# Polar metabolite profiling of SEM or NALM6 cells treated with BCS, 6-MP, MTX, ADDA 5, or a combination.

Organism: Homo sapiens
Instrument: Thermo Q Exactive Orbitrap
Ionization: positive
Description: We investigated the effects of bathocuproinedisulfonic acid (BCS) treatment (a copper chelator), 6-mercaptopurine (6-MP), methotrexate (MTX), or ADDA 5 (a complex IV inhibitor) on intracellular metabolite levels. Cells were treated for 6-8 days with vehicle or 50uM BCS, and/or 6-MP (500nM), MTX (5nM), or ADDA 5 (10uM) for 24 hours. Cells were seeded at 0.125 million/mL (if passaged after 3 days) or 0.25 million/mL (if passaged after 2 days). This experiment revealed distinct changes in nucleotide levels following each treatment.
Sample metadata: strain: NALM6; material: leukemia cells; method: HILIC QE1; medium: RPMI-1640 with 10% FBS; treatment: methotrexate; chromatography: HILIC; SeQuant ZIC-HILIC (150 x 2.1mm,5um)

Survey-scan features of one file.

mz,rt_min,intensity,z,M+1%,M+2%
405.113,8.77,1.2e5,-,-,-
283.078,8.77,1.2e5,-,-,-
335.081,8.77,1.1e5,-,-,-
152.016,8.77,8.8e4,-,-,-
202.180,8.77,7.8e4,-,-,-
323.001,8.80,1.6e5,-,-,-
174.076,8.80,1.5e5,-,-,-
126.087,8.80,9.4e4,-,-,-
124.082,8.83,6.8e5,-,-,-
505.108,8.83,3.2e5,-,-,-
414.067,8.83,1.9e5,-,-,-
123.079,8.83,1.5e5,-,-,-
170.081,8.83,1.1e5,-,-,-
328.123,8.83,9.7e4,-,-,-
522.251,8.83,9.1e4,-,-,-
152.081,8.83,7.9e4,-,-,-
101.071,8.88,3.7e5,-,-,-
85.076,8.88,2.9e5,-,-,-
124.094,8.88,2.4e5,-,-,-
477.116,8.88,1.8e5,-,-,-
184.091,8.88,1.5e5,-,-,-
270.148,8.88,1.5e5,-,-,-
198.076,8.91,9.3e5,1,16,-
298.096,8.91,8.2e5,-,-,-
139.055,8.91,8.1e5,-,-,-
116.034,8.91,7.2e5,-,-,-
88.075,8.91,7.0e5,-,-,-
308.090,8.91,6.8e5,1,17,-
75.055,8.91,6.6e5,-,-,-
560.077,8.91,6.0e5,-,-,-
530.054,8.91,5.2e5,-,-,-
173.020,8.91,5.1e5,-,-,-
981.142,8.91,4.8e5,1,65,35
74.023,8.91,4.6e5,-,-,-
261.071,8.91,4.4e5,-,-,-
953.152,8.91,4.3e5,1,50,-
454.119,8.91,3.8e5,-,-,-
379.059,8.91,3.8e5,-,-,-
437.092,8.91,3.5e5,-,-,-
279.082,8.91,3.1e5,-,-,-
691.137,8.91,2.9e5,-,-,-
262.092,8.91,2.9e5,-,-,-
376.026,8.91,2.8e5,-,-,-
543.024,8.91,2.8e5,-,-,-
126.055,8.91,2.5e5,-,-,-
230.990,8.91,2.3e5,-,-,-
309.078,8.91,2.0e5,-,-,-
228.027,8.91,1.9e5,-,-,-
124.039,8.91,1.9e5,-,-,-
124.078,8.91,1.7e5,-,-,-
308.108,8.91,1.5e5,-,-,-
428.093,8.91,1.4e5,-,-,-
176.139,8.91,1.4e5,-,-,-
312.092,8.91,1.4e5,-,-,-
100.039,8.91,1.3e5,-,-,-
239.148,8.91,1.3e5,-,-,-
210.196,8.91,1.2e5,-,-,-
181.990,8.91,1.1e5,-,-,-
290.240,8.91,8.8e4,-,-,-
133.079,8.91,8.1e4,-,-,-
431.075,8.93,9.4e5,1,16,-
499.062,8.93,9.0e5,1,22,-
518.256,8.93,5.0e5,-,-,-
435.219,8.93,3.7e5,1,29,-
102.091,8.93,3.6e5,-,-,-
131.118,8.93,3.6e5,-,-,-
438.220,8.93,3.4e5,-,-,-
386.162,8.93,3.1e5,-,-,-
195.122,8.93,2.7e5,-,-,-
205.191,8.93,2.3e5,-,-,-
461.358,8.93,2.1e5,-,-,-
398.082,8.93,2.1e5,-,-,-
441.059,8.93,2.1e5,-,-,-
475.094,8.93,2.1e5,-,-,-
187.023,8.93,1.6e5,-,-,-
602.155,8.93,1.5e5,-,-,-
90.091,8.93,1.5e5,-,-,-
193.008,8.93,1.2e5,-,-,-
129.065,8.93,1.2e5,-,-,-
279.090,8.93,1.0e5,-,-,-
91.724,8.93,9.0e4,-,-,-
154.049,8.96,4.3e5,-,-,-
111.066,8.96,3.6e5,-,-,-
124.050,8.96,2.8e5,-,-,-
163.058,8.96,2.7e5,-,-,-
455.073,8.96,1.4e5,-,-,-
84.055,8.96,1.3e5,-,-,-
123.040,8.96,1.2e5,-,-,-
276.195,8.96,9.0e4,-,-,-
351.043,8.99,1.1e5,-,-,-
88.039,9.07,6.7e5,-,-,-
166.059,9.07,5.2e5,-,-,-
328.123,9.07,1.2e5,-,-,-
195.135,9.07,1.1e5,-,-,-
199.071,9.07,1.1e5,-,-,-
141.065,9.10,9.0e5,-,-,-
205.081,9.10,8.9e5,-,-,-
100.112,9.10,8.5e5,-,-,-
166.077,9.10,8.2e5,-,-,-
184.082,9.10,8.1e5,-,-,-
84.044,9.10,7.7e5,-,-,-
273.119,9.10,7.3e5,-,-,-
338.119,9.10,6.8e5,-,-,-
248.123,9.10,5.9e5,-,-,-
303.082,9.10,5.7e5,-,-,-
391.134,9.10,5.4e5,-,-,-
221.076,9.10,5.2e5,-,-,-
256.093,9.10,5.2e5,-,-,-
339.069,9.10,5.0e5,-,-,-
131.118,9.10,4.9e5,-,-,-
178.050,9.10,4.4e5,-,-,-
721.505,9.10,3.9e5,-,-,-
292.113,9.10,3.5e5,-,-,-
254.107,9.10,3.5e5,-,-,-
302.086,9.10,3.5e5,-,-,-
366.083,9.10,3.0e5,-,-,-
280.102,9.10,2.9e5,-,-,-
274.103,9.10,2.8e5,-,-,-
184.084,9.10,2.6e5,-,-,-
350.015,9.10,2.6e5,-,-,-
203.102,9.10,2.6e5,-,-,-
74.023,9.10,2.6e5,-,-,-
358.367,9.10,2.6e5,-,-,-
188.103,9.10,2.4e5,-,-,-
228.050,9.10,2.4e5,-,-,-
213.098,9.10,2.3e5,-,-,-
350.118,9.10,2.2e5,-,-,-
489.114,9.10,2.1e5,-,-,-
397.165,9.10,1.9e5,-,-,-
150.055,9.10,1.9e5,-,-,-
321.053,9.10,1.8e5,-,-,-
176.081,9.10,1.8e5,-,-,-
336.140,9.10,1.8e5,-,-,-
315.080,9.10,1.8e5,-,-,-
152.034,9.10,1.7e5,-,-,-
311.107,9.10,1.5e5,-,-,-
321.045,9.10,1.5e5,-,-,-
788.614,9.10,1.4e5,-,-,-
211.071,9.10,1.4e5,-,-,-
152.070,9.10,1.4e5,-,-,-
228.232,9.10,1.3e5,-,-,-
448.047,9.10,1.3e5,-,-,-
522.251,9.10,1.3e5,-,-,-
190.107,9.10,1.3e5,-,-,-
112.075,9.10,1.3e5,-,-,-
352.320,9.10,1.3e5,-,-,-
423.124,9.10,1.2e5,-,-,-
282.132,9.10,1.2e5,-,-,-
230.113,9.10,1.1e5,-,-,-
361.086,9.10,1.1e5,-,-,-
290.268,9.10,1.1e5,-,-,-
369.038,9.10,1.1e5,-,-,-
170.117,9.10,1.0e5,-,-,-
152.016,9.10,9.5e4,-,-,-
359.108,9.10,9.4e4,-,-,-
428.384,9.10,9.0e4,-,-,-
124.082,9.12,9.2e5,-,-,-
277.150,9.12,1.8e5,-,-,-
124.100,9.12,1.4e5,-,-,-
166.085,9.15,4.1e5,-,-,-
166.059,9.15,3.9e5,-,-,-
124.095,9.15,3.0e5,-,-,-
384.093,9.15,2.4e5,-,-,-
200.183,9.15,1.4e5,-,-,-
227.066,9.15,1.2e5,-,-,-
166.127,9.18,4.0e5,-,-,-
166.080,9.20,5.9e5,-,-,-
72.044,9.20,2.8e5,-,-,-
212.043,9.20,2.5e5,-,-,-
350.156,9.20,1.4e5,-,-,-
238.082,9.20,1.1e5,-,-,-
225.086,9.20,1.1e5,-,-,-
167.068,9.23,8.1e5,-,-,-
315.058,9.23,4.3e5,-,-,-
132.076,9.23,2.2e5,-,-,-
148.079,9.23,1.8e5,-,-,-
166.013,9.26,3.8e5,-,-,-
166.050,9.26,2.3e5,-,-,-
135.080,9.26,1.0e5,-,-,-
773.151,9.28,7.1e5,1,36,-
405.009,9.28,5.8e5,-,-,-
428.083,9.28,5.6e5,-,-,-
310.112,9.28,5.5e5,-,-,-
202.071,9.28,5.2e5,-,-,-
276.118,9.28,4.7e5,-,-,-
351.103,9.28,4.2e5,-,-,-
242.065,9.28,4.2e5,-,-,-
295.113,9.28,4.0e5,-,-,-
142.050,9.28,3.8e5,-,-,-
166.082,9.28,3.4e5,-,-,-
446.093,9.28,3.4e5,-,-,-
615.153,9.28,3.4e5,-,-,-
218.065,9.28,3.3e5,-,-,-
760.584,9.28,3.2e5,1,60,-
422.035,9.28,3.1e5,-,-,-
358.097,9.28,3.1e5,-,-,-
324.058,9.28,3.0e5,-,-,-
403.118,9.28,2.9e5,-,-,-
396.198,9.28,2.7e5,-,-,-
251.087,9.28,2.7e5,-,-,-
652.052,9.28,2.6e5,-,-,-
178.071,9.28,2.3e5,-,-,-
260.052,9.28,2.2e5,-,-,-
113.023,9.28,2.1e5,-,-,-
127.050,9.28,2.1e5,-,-,-
267.083,9.28,2.0e5,-,-,-
450.018,9.28,2.0e5,-,-,-
216.050,9.28,2.0e5,-,-,-
181.060,9.28,1.9e5,-,-,-
362.156,9.28,1.9e5,-,-,-
287.087,9.28,1.8e5,-,-,-
722.508,9.28,1.8e5,-,-,-
292.102,9.28,1.8e5,-,-,-
103.058,9.28,1.6e5,-,-,-
433.108,9.28,1.6e5,-,-,-
272.076,9.28,1.6e5,-,-,-
431.092,9.28,1.5e5,-,-,-
289.055,9.28,1.5e5,-,-,-
621.058,9.28,1.5e5,-,-,-
206.044,9.28,1.4e5,-,-,-
175.071,9.28,1.4e5,-,-,-
326.107,9.28,1.4e5,-,-,-
148.054,9.28,1.4e5,-,-,-
424.108,9.28,1.3e5,-,-,-
408.113,9.28,1.3e5,-,-,-
208.081,9.28,1.3e5,-,-,-
360.092,9.28,1.2e5,-,-,-
411.124,9.28,1.2e5,-,-,-
427.087,9.28,1.2e5,-,-,-
95.060,9.28,1.0e5,-,-,-
266.086,9.31,9.3e5,-,-,-
174.039,9.31,9.1e5,-,-,-
165.087,9.31,8.4e5,-,-,-
265.102,9.31,7.8e5,-,-,-
354.102,9.31,6.9e5,-,-,-
380.167,9.31,6.0e5,1,26,-
260.076,9.31,5.7e5,-,-,-
276.071,9.31,5.5e5,-,-,-
324.092,9.31,5.4e5,-,-,-
255.064,9.31,5.3e5,-,-,-
319.076,9.31,4.8e5,-,-,-
146.044,9.31,4.6e5,-,-,-
168.065,9.31,4.1e5,-,-,-
248.076,9.31,4.0e5,-,-,-
463.119,9.31,4.0e5,-,-,-
268.102,9.31,4.0e5,-,-,-
289.102,9.31,3.8e5,-,-,-
235.092,9.31,3.8e5,-,-,-
348.070,9.31,3.7e5,-,-,-
144.982,9.31,3.4e5,-,-,-
190.070,9.31,3.4e5,-,-,-
625.114,9.31,3.4e5,-,-,-
259.092,9.31,3.4e5,-,-,-
238.092,9.31,3.3e5,-,-,-
240.050,9.31,3.2e5,-,-,-
234.060,9.31,3.2e5,-,-,-
323.108,9.31,3.0e5,-,-,-
405.113,9.31,2.7e5,-,-,-
309.092,9.31,2.7e5,-,-,-
156.029,9.31,2.6e5,-,-,-
444.043,9.31,2.6e5,-,-,-
301.066,9.31,2.4e5,-,-,-
384.076,9.31,2.3e5,-,-,-
360.113,9.31,2.2e5,-,-,-
184.087,9.31,2.2e5,-,-,-
462.054,9.31,2.2e5,-,-,-
160.060,9.31,2.1e5,-,-,-
235.056,9.31,2.0e5,-,-,-
184.139,9.31,2.0e5,-,-,-
200.055,9.31,2.0e5,-,-,-
420.098,9.31,2.0e5,-,-,-
255.008,9.31,2.0e5,-,-,-
277.102,9.31,2.0e5,-,-,-
156.065,9.31,1.9e5,-,-,-
217.082,9.31,1.8e5,-,-,-
300.082,9.31,1.8e5,-,-,-
170.044,9.31,1.7e5,-,-,-
493.075,9.31,1.7e5,-,-,-
347.108,9.31,1.7e5,-,-,-
215.066,9.31,1.7e5,-,-,-
187.079,9.31,1.7e5,-,-,-
148.066,9.31,1.7e5,-,-,-
788.614,9.31,1.7e5,-,-,-
306.129,9.31,1.7e5,-,-,-
786.599,9.31,1.6e5,-,-,-
189.087,9.31,1.5e5,-,-,-
380.118,9.31,1.5e5,-,-,-
312.126,9.31,1.5e5,-,-,-
426.991,9.31,1.5e5,-,-,-
252.071,9.31,1.5e5,-,-,-
406.097,9.31,1.4e5,-,-,-
359.108,9.31,1.3e5,-,-,-
207.061,9.31,1.2e5,-,-,-
377.118,9.31,1.2e5,-,-,-
256.030,9.31,1.0e5,-,-,-
243.049,9.31,1.0e5,-,-,-
350.107,9.31,9.9e4,-,-,-
184.090,9.31,9.7e4,-,-,-
233.026,9.34,3.8e5,-,-,-
85.028,9.34,1.4e5,-,-,-
407.042,9.36,4.3e5,-,-,-
366.066,9.36,2.1e5,-,-,-
410.073,9.36,1.9e5,-,-,-
274.055,9.36,1.4e5,-,-,-
233.065,9.36,1.1e5,-,-,-
209.076,9.36,1.0e5,-,-,-
184.066,9.42,6.0e5,-,-,-
305.097,9.42,5.0e5,-,-,-
203.066,9.42,5.0e5,-,-,-
173.055,9.42,3.4e5,-,-,-
233.076,9.42,2.6e5,-,-,-
224.055,9.42,2.4e5,-,-,-
415.119,9.42,2.1e5,-,-,-
187.071,9.42,1.9e5,-,-,-
225.039,9.42,1.8e5,-,-,-
212.055,9.42,1.8e5,-,-,-
314.050,9.42,1.6e5,-,-,-
426.123,9.42,1.5e5,-,-,-
299.087,9.42,1.4e5,-,-,-
297.100,9.42,1.4e5,-,-,-
188.055,9.42,1.3e5,-,-,-
393.113,9.42,1.3e5,-,-,-
144.029,9.42,1.1e5,-,-,-
445.177,9.42,1.0e5,-,-,-
177.065,9.44,4.4e5,-,-,-
195.076,9.44,3.5e5,-,-,-
356.129,9.44,2.8e5,-,-,-
254.086,9.44,2.5e5,-,-,-
279.090,9.44,1.6e5,-,-,-
174.997,9.44,1.5e5,-,-,-
113.042,9.44,1.3e5,-,-,-
215.055,9.44,1.2e5,-,-,-
451.049,9.44,1.2e5,-,-,-
158.044,9.47,5.5e5,-,-,-
186.062,9.47,3.0e5,-,-,-
365.069,9.47,2.0e5,-,-,-
333.064,9.47,1.6e5,-,-,-
168.029,9.50,5.8e5,-,-,-
236.123,9.50,5.7e5,-,-,-
101.071,9.50,5.7e5,-,-,-
386.119,9.50,5.7e5,-,-,-
213.048,9.50,4.1e5,-,-,-
351.043,9.50,3.7e5,-,-,-
273.071,9.50,3.6e5,-,-,-
965.099,9.50,3.3e5,-,-,-
192.086,9.50,3.2e5,-,-,-
757.088,9.50,3.1e5,-,-,-
141.040,9.50,2.9e5,-,-,-
239.066,9.50,2.9e5,-,-,-
186.039,9.50,2.7e5,-,-,-
249.119,9.50,2.6e5,-,-,-
277.066,9.50,2.3e5,-,-,-
305.050,9.50,2.2e5,-,-,-
182.044,9.50,1.5e5,-,-,-
113.034,9.50,1.4e5,-,-,-
307.113,9.50,1.4e5,-,-,-
317.097,9.50,1.3e5,-,-,-
194.044,9.50,1.2e5,-,-,-
85.076,9.50,1.1e5,-,-,-
129.066,9.50,1.1e5,-,-,-
344.058,9.50,1.0e5,-,-,-
410.373,9.50,9.6e4,-,-,-
85.039,9.53,7.9e5,-,-,-
153.077,9.53,7.7e5,-,-,-
81.045,9.53,5.5e5,-,-,-
285.071,9.53,5.5e5,-,-,-
140.081,9.53,4.6e5,-,-,-
257.076,9.53,4.1e5,-,-,-
72.068,9.53,4.0e5,-,-,-
290.086,9.53,3.0e5,-,-,-
164.055,9.53,2.7e5,-,-,-
155.045,9.53,2.7e5,-,-,-
140.034,9.53,2.3e5,-,-,-
123.079,9.53,1.9e5,-,-,-
86.060,9.53,1.8e5,-,-,-
141.018,9.53,1.6e5,-,-,-
234.108,9.53,1.6e5,-,-,-
137.045,9.53,1.6e5,-,-,-
241.081,9.53,1.5e5,-,-,-
124.097,9.53,1.4e5,-,-,-
179.081,9.53,1.4e5,-,-,-
210.039,9.53,1.0e5,-,-,-
223.071,9.53,8.2e4,-,-,-
231.011,9.55,8.2e5,-,-,-
206.066,9.55,4.0e5,-,-,-
365.118,9.55,3.3e5,-,-,-
262.103,9.55,2.2e5,-,-,-
349.054,9.55,1.9e5,-,-,-
338.090,9.55,1.4e5,-,-,-
147.055,9.55,1.2e5,-,-,-
152.070,9.55,1.1e5,-,-,-
170.081,9.55,9.8e4,-,-,-
352.320,9.55,9.8e4,-,-,-
166.108,9.58,1.4e5,-,-,-
124.083,9.61,7.7e5,-,-,-
124.095,9.61,2.8e5,-,-,-
124.082,9.63,8.7e5,-,-,-
124.050,9.63,2.5e5,-,-,-
390.064,9.66,6.7e5,1,17,-
244.045,9.66,4.9e5,-,-,-
